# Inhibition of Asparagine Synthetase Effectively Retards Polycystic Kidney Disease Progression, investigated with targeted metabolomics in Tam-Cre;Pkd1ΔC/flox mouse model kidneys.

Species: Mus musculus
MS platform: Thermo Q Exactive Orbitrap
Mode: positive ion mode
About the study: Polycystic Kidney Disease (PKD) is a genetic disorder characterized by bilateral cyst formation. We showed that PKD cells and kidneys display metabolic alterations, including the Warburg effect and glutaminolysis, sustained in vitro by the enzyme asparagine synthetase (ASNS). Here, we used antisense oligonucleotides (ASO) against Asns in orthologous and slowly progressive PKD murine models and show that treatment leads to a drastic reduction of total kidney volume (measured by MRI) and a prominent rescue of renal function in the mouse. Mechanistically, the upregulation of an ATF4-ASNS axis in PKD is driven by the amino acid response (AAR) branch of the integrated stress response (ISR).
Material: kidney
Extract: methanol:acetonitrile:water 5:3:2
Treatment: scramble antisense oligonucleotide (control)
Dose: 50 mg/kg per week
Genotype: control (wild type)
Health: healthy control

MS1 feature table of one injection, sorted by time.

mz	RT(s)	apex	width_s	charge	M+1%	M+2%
289.649	127	8.9e4	2	-	-	-
692.430	127	8.0e4	2	-	-	-
572.371	127	7.8e4	1	-	-	-
111.020	127	1.6e6	4	-	-	-
650.439	127	1.6e6	4	1	32	8
328.137	127	5.9e5	2	1	29	-
303.174	127	2.7e5	2	-	-	-
338.261	127	2.6e5	4	1	30	-
151.112	127	1.8e5	2	-	-	-
538.350	127	1.6e5	1	-	-	-
90.067	127	1.6e5	9	-	-	-
710.433	127	1.5e5	1	-	-	-
109.065	127	8.4e4	1	-	-	-
331.248	127	1.7e6	1	1	26	-
787.605	127	1.5e6	14	-	-	-
764.559	127	1.3e6	11	1	46	-
546.353	127	9.3e5	3	1	30	-
295.227	127	6.3e5	1	-	-	-
313.237	127	4.3e5	1	-	-	-
302.284	127	4.1e5	1	-	-	-
353.230	127	4.1e5	1	-	-	-
330.675	127	3.3e5	3	2	38	-
279.093	127	3.2e5	1	-	-	-
817.594	127	2.7e5	19	-	-	-
240.269	127	2.5e5	2	-	-	-
81.619	127	2.5e5	15	-	-	-
151.075	127	2.4e5	1	-	-	-
770.601	127	2.4e5	9	-	-	-
666.407	127	1.8e5	1	-	-	-
177.164	127	1.6e5	1	-	-	-
579.360	127	1.6e5	2	-	-	-
213.600	127	1.4e5	1	-	-	-
719.571	127	1.1e5	9	1	47	-
199.180	127	1.1e5	13	-	-	-
195.174	127	1.1e5	1	-	-	-
707.542	127	1.1e5	11	-	-	-
135.080	127	1.0e5	2	-	-	-
153.127	127	1.0e5	4	-	-	-
131.094	127	1.0e5	2	-	-	-
84.621	127	9.2e4	14	-	-	-
